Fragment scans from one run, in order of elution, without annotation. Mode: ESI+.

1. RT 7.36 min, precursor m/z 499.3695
mz,intensity
89.060,66
90.972,39
117.089,46
127.146,61
133.087,56
147.077,42
151.095,38
155.094,88
158.965,39
166.094,43
167.928,56
177.109,57
194.936,38
276.153,38
283.736,49
293.221,38
300.203,49
349.773,47
362.789,44
384.232,63
384.748,45
392.749,44
490.856,86
491.360,68
491.857,100
492.365,45
493.338,39
494.325,39

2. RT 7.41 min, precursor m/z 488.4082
mz,intensity
89.063,33
102.067,41
104.071,41
117.091,24
122.060,29
124.080,28
133.084,48
146.095,33
166.092,29
168.109,41
169.157,27
175.096,32
177.106,28
177.132,33
192.123,26
195.125,31
221.136,33
223.112,25
223.822,28
233.085,28
235.014,27
243.153,39
266.166,28
276.993,29
408.187,27
455.335,26
485.311,30
488.410,100

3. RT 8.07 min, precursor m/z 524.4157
mz,intensity
89.063,46
101.059,45
117.057,40
121.105,60
133.087,53
141.126,45
149.102,47
152.940,49
158.109,45
175.143,56
186.123,66
193.999,46
200.135,54
219.110,62
220.082,52
242.846,43
271.099,52
271.171,44
283.170,47
315.285,42
433.336,61
459.057,48
460.306,41
471.557,40
479.408,44
509.427,42
522.348,86
524.410,100

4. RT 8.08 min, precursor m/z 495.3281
mz,intensity
125.097,16
149.129,12
155.106,20
165.089,10
171.026,9
181.144,14
187.100,12
246.113,14
249.166,16
284.273,11
289.874,11
293.960,13
304.142,13
321.817,15
323.989,11
379.268,16
381.332,11
384.736,10
385.193,10
431.930,11
435.519,10
455.347,10
475.377,10
480.335,14
493.265,12
493.342,12
493.374,24
495.328,100

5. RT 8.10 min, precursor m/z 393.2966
mz,intensity
98.987,13
149.129,16
181.045,18
187.035,11
189.003,9
191.179,13
234.752,8
248.132,13
268.946,14
299.903,3
324.103,15
353.295,13
375.327,14
377.340,15
391.221,3
391.287,11
393.298,100

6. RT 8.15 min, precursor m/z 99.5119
mz,intensity
97.009,89
99.513,100

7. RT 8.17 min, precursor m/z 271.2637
mz,intensity
103.075,56
109.975,100
117.089,79
123.114,76
205.022,10
254.142,48

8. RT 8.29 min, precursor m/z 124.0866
mz,intensity
124.086,100

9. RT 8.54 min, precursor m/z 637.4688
mz,intensity
89.059,40
133.089,24
134.090,24
146.088,27
161.042,27
164.104,30
177.115,43
206.074,27
206.996,24
221.139,25
254.143,41
265.162,24
274.185,24
340.097,24
355.777,23
463.250,29
481.264,23
503.308,24
554.887,27
572.339,24
604.388,27
608.382,25
615.366,34
628.950,34
629.449,72
631.428,34
632.433,23
637.464,100

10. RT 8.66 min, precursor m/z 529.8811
mz,intensity
89.058,79
90.064,44
117.092,50
124.076,42
133.084,71
134.093,44
177.113,58
188.105,49
295.694,46
298.169,44
375.200,45
378.805,43
392.756,43
393.258,52
395.220,64
404.724,44
499.343,51
499.848,72
505.303,63
506.322,44
518.332,47
518.878,98
519.394,43
519.893,55
521.369,79
521.873,100
527.394,46
529.883,89

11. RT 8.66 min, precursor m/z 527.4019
mz,intensity
85.101,39
89.063,39
133.088,100
134.093,38
183.062,59
199.121,38
287.681,38
320.177,41
336.243,41
339.210,43
339.712,43
340.206,38
378.233,40
392.748,46
395.224,74
421.239,42
497.287,43
502.821,40
509.467,40
511.383,46
517.328,47
518.882,64
519.885,43
521.360,40
521.866,60
525.304,38
525.362,39
525.400,50

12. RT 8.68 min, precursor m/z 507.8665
mz,intensity
99.088,47
117.098,50
155.101,55
168.040,47
175.098,64
177.122,42
188.098,46
210.121,55
232.136,47
237.161,42
254.140,46
307.797,43
334.776,52
370.735,47
373.746,59
375.727,51
380.288,42
385.365,42
402.798,51
416.271,47
465.391,49
473.822,43
487.801,45
489.817,56
494.405,45
498.373,42
499.190,48
499.354,100

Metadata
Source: Homo sapiens
Instrument: maXis
Run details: method: C18 positive ESI, maXis Q-TOF; treatment: personal products resumed; material: skin swab, Face; clinical group: healthy; time: week 8.5
Data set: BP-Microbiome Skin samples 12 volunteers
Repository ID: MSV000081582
